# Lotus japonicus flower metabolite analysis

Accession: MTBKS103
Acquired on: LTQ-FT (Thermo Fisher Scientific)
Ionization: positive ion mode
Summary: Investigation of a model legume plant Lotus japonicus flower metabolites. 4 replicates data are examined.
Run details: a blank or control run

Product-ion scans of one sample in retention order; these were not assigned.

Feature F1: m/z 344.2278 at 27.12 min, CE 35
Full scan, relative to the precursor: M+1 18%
328.2654 (7); 327.1602 (100)

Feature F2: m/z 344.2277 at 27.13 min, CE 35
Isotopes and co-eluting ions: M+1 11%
328.2566 (9); 327.1680 (100)

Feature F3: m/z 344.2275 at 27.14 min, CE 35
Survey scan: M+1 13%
328.2724 (9); 327.2211 (100)

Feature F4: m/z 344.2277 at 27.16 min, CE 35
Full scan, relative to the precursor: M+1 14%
328.1714 (8); 327.1729 (100)

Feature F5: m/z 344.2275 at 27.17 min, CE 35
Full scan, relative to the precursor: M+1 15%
328.1175 (8); 327.1724 (100)

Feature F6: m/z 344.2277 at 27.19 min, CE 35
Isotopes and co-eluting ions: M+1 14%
328.1959 (8); 327.1924 (100)

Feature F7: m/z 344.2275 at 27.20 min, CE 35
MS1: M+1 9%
328.2718 (6); 327.2129 (100)

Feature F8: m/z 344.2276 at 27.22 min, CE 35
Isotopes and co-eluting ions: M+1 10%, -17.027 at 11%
328.2657 (8); 327.1591 (100)

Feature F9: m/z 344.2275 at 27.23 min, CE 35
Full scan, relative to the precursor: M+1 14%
328.2719 (8); 327.2047 (100)

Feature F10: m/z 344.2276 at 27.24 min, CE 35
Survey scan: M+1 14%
328.1652 (6); 327.1426 (100)

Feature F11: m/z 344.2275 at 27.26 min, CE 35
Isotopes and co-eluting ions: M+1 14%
328.2812 (8); 327.1567 (100)

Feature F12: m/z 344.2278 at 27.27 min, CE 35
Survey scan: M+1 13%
328.1935 (6); 327.1519 (100)

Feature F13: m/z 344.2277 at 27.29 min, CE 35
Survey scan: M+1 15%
328.2591 (7); 327.1476 (100)

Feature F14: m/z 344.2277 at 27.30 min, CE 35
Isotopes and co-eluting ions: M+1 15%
328.1876 (9); 327.1960 (100)

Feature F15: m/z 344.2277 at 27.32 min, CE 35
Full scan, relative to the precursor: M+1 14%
328.2720 (8); 327.2125 (100)

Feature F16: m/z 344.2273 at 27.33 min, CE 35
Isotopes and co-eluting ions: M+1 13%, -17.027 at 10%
328.2034 (5); 327.1960 (100)

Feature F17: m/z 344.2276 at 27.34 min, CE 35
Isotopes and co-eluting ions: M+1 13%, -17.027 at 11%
328.2836 (8); 327.1951 (100)

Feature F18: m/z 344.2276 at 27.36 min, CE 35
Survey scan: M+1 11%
328.2547 (10); 327.2154 (100)

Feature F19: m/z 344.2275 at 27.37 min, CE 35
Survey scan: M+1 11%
328.2600 (8); 327.1411 (100)

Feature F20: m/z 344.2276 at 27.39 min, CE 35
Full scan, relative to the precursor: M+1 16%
328.2926 (8); 327.2103 (100)

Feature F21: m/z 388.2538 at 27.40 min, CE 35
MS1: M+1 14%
372.2713 (13); 371.2184 (100)

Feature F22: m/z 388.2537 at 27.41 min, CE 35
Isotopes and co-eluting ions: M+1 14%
372.1335 (12); 371.1885 (100)

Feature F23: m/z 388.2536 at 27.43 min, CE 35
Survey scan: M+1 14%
372.1961 (14); 371.2470 (100)

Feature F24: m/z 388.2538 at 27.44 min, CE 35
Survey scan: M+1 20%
372.1985 (12); 371.2112 (100)

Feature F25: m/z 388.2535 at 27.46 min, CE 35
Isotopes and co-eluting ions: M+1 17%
372.1857 (11); 371.1662 (100)

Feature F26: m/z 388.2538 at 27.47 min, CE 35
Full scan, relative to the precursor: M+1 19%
372.1867 (10); 371.2051 (100)

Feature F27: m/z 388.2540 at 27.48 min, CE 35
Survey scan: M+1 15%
372.1569 (16); 371.1773 (100)

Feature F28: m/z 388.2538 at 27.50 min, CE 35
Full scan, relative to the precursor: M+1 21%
372.1673 (12); 371.1805 (100)

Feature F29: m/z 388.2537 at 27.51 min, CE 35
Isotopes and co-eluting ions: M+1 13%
372.2045 (14); 371.2014 (100)

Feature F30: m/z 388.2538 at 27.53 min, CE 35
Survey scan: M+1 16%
372.2344 (14); 371.1980 (100)
